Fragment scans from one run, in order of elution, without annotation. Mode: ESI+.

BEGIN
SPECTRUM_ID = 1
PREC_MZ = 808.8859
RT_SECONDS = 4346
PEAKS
772.894|135 773.852|177 790.325|91 790.934|1000 791.854|56
END

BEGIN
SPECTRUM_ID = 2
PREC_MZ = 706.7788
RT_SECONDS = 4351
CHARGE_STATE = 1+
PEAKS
184.043|28 284.299|23 340.399|25 356.401|53 380.471|28 381.471|46 382.469|34 671.874|22 688.695|142 689.798|1000
END

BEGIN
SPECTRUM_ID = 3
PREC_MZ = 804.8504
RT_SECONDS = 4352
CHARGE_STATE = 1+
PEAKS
95.085|27 97.101|32 109.101|41 123.116|28 125.133|30 136.123|21 184.073|1000 185.076|29 232.783|24 234.196|25
267.266|36 513.696|21 582.236|23 694.972|21 786.843|75
END

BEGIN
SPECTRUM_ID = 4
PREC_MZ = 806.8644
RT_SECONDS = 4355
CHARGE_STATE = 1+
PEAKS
535.539|22 608.820|29 731.214|36 731.863|79 753.872|223 771.843|758 787.990|31 789.105|343 789.899|1000
END

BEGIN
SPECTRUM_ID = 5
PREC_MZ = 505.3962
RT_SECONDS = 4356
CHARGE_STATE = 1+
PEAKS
109.146|62 123.164|50 151.190|95 165.192|104 179.224|31 221.117|33 243.242|24 247.243|41 277.241|83 281.251|93
283.176|100 323.330|52 325.354|25 341.213|39 351.405|97 365.865|25 370.932|36 375.684|27 379.353|44 381.369|24
387.225|30 391.687|60 393.427|33 403.444|24 406.453|25 413.453|30 417.499|32 429.480|31 431.672|36 446.339|23
463.296|25 487.567|1000 488.532|224 489.723|46 496.847|91
END

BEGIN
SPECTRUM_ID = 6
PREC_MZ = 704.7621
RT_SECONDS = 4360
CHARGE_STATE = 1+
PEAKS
184.227|39 284.271|423 338.349|28 340.408|601 362.418|23 380.435|145 563.771|24 668.846|45 669.793|115 686.759|453
687.765|1000 688.508|21 689.853|23
END

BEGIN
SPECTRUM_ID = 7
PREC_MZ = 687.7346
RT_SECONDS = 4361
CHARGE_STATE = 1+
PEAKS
165.115|75 179.127|56 193.202|51 207.245|60 253.212|50 267.213|47 281.267|58 295.297|56 309.313|68 323.308|60
351.345|81 393.386|116 407.490|93 421.484|109 449.467|125 463.485|136 477.522|108 491.554|90 505.549|107 519.554|109
533.606|102 543.727|38 547.694|90 561.617|110 571.658|32 575.671|96 585.693|33 589.693|101 603.692|137 613.588|32
617.709|107 629.662|35 631.686|106 660.929|36 669.737|1000 670.460|51
END

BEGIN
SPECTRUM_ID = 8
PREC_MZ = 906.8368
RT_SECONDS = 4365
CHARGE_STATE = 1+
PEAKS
549.554|20 550.538|59 551.519|48 577.588|166 578.605|432 579.551|385 603.697|88 604.753|358 605.695|591 606.620|929
607.519|1000 608.271|26 631.662|65 632.667|251 633.615|326 634.605|58 635.596|71 660.642|64 661.635|100 871.870|22
889.135|46 889.857|390
END

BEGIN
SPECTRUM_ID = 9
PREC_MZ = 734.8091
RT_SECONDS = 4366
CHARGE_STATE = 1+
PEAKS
184.053|49 300.347|23 370.447|28 536.717|68 716.311|44 717.718|1000
END

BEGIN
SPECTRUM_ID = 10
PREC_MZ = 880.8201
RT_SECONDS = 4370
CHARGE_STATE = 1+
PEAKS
524.571|29 551.600|112 552.606|141 553.593|130 577.682|229 578.661|737 579.646|1000 580.625|722 581.619|741 605.694|183
606.698|670 607.649|868 634.681|45 635.689|61 863.270|54 863.964|177
END

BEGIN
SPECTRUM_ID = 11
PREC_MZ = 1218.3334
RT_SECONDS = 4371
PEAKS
609.104|775 609.832|1000 610.646|603
END

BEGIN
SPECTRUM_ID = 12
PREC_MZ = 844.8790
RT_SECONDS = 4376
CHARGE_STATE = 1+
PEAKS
184.107|63 536.746|235 548.620|22 576.579|51 578.743|20 659.771|144 701.907|66 759.727|21 784.744|22 786.961|35
788.130|25 788.858|249 791.991|48 799.097|26 803.057|22 808.882|94 809.917|216 812.908|57 817.095|24 826.948|670
827.934|1000
END

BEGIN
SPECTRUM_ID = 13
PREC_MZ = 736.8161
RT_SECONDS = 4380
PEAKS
356.436|109 582.647|26 680.812|49 717.868|39 719.001|222 719.859|1000
END

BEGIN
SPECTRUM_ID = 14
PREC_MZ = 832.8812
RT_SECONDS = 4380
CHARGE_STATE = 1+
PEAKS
124.999|30 184.073|1000 239.236|23 267.268|49 548.574|27
END

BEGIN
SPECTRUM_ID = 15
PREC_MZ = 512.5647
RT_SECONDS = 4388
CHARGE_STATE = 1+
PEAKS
339.380|32 340.384|36 356.388|214 357.391|917 358.394|1000
END

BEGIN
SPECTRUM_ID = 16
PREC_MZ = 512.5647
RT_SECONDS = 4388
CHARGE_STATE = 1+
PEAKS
357.437|885 358.370|1000
END

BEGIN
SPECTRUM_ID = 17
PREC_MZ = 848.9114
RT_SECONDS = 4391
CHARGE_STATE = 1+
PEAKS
549.567|164 551.584|43 575.648|156 577.577|191 592.685|26 603.576|40 605.709|22 663.832|25 770.050|26 772.875|24
773.874|95 785.962|28 795.898|174 813.893|722 816.949|21 830.388|75 831.121|451 831.940|1000
END

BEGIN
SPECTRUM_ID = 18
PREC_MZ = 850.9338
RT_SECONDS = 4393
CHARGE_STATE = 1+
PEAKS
551.530|105 577.520|148 579.566|25 605.707|21 795.886|27 814.967|113 816.028|136 832.983|1000 833.996|47 850.943|153
END

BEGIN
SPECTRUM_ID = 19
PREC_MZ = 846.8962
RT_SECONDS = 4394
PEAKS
184.188|53 241.295|43 269.334|46 297.329|45 339.347|50 353.418|54 367.281|56 381.447|35 395.216|42 409.475|43
423.664|37 437.478|50 479.512|56 493.573|43 535.714|27 547.714|50 549.711|77 562.804|34 563.575|32 564.652|31
575.670|143 578.712|31 580.642|33 590.755|99 661.761|141 675.869|28 733.787|27 754.010|28 774.073|31 791.002|50
793.903|66 811.048|80 811.986|692 814.981|26 829.025|635 830.049|1000
END

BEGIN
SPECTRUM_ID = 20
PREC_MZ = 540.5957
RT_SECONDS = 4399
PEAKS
283.318|29 300.325|401 301.328|1000 302.332|552 329.361|39 330.364|33 339.381|62 340.384|66
END

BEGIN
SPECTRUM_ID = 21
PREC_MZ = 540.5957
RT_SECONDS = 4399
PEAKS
302.315|1000 329.393|26 338.406|22 540.598|41
END

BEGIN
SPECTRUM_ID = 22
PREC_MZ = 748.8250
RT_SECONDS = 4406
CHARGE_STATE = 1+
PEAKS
183.220|23 184.131|40 328.366|43 342.341|46 356.386|171 364.435|36 370.336|47 712.828|21 713.748|37 729.921|35
731.213|375 731.855|1000 732.464|24
END

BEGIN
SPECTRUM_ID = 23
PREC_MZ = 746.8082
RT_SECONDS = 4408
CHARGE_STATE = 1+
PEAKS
184.076|111 284.284|97 312.378|20 340.388|143 354.426|30 605.750|165 648.909|36 672.862|25 688.923|24 710.998|60
711.913|145 728.924|532 729.893|1000 730.743|22
END

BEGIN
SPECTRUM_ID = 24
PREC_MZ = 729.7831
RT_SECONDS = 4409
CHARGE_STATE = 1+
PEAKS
165.110|68 179.197|44 193.224|39 207.253|39 225.225|21 239.280|32 253.312|33 281.323|37 295.304|41 337.397|63
351.431|76 393.456|87 435.508|85 519.593|89 533.659|87 543.681|22 547.669|110 561.678|113 575.770|82 585.710|20
589.752|94 603.763|97 613.737|23 617.858|72 627.843|31 631.867|90 645.804|123 655.934|39 659.793|93 671.912|27
673.906|97 693.802|25 711.876|1000
END

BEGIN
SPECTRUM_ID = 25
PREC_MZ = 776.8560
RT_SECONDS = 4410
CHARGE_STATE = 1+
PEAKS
183.217|20 197.139|23 211.163|21 300.359|23 370.386|65 757.999|53 759.262|426 759.921|1000
END

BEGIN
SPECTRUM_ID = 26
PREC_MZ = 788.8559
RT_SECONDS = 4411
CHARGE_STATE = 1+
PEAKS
179.186|21 184.004|207 193.193|76 207.244|25 325.108|21 520.716|23 522.682|22 532.674|31 535.619|21 536.595|28
538.758|31 564.673|31 603.600|98 606.763|31 620.712|30 647.737|43 648.713|25 662.802|44 690.770|216 704.884|49
714.881|22 728.239|21 728.919|25 730.899|90 732.918|77 738.962|26 746.009|24 746.861|60 752.896|72 753.901|355
754.818|55 756.950|38 769.932|85 770.931|838 771.903|1000
END

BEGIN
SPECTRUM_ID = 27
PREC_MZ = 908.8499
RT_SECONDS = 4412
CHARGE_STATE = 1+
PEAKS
522.565|21 550.573|25 551.601|31 552.538|56 553.579|41 577.540|30 578.560|138 579.547|255 580.647|133 581.576|135
605.594|187 606.593|705 607.600|1000 608.605|302 609.611|348 621.612|22 633.622|67 634.608|214 635.706|389 636.672|76
637.697|84 662.696|34 663.733|56 791.981|27 852.960|32 890.055|30 891.017|107 891.930|127
END

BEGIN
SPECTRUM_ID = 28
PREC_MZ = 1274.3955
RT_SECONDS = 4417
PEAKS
637.019|530 637.824|1000 638.657|497
END

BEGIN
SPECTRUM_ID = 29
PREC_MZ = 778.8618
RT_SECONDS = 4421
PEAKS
356.424|104 370.450|21 371.415|44 743.637|44 759.598|21 760.936|250 761.854|1000
END

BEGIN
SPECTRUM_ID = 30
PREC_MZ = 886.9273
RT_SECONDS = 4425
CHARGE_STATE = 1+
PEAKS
564.660|28 592.721|21 602.731|20 603.719|22 618.730|32 620.803|25 742.980|24 743.880|50 813.099|35 826.999|21
828.951|37 830.061|33 830.923|281 833.873|47 840.900|30 851.000|77 851.957|250 854.914|27 868.993|718 869.981|1000
END

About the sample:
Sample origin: Homo sapiens
Acquired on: LTQ Orbitrap Velos
Treatment: mock infection
Material: primary human microvascular endothelial cells
Extract: MPLEx chloroform phase (lipids)
Method: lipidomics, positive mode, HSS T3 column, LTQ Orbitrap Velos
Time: 0 h
Project: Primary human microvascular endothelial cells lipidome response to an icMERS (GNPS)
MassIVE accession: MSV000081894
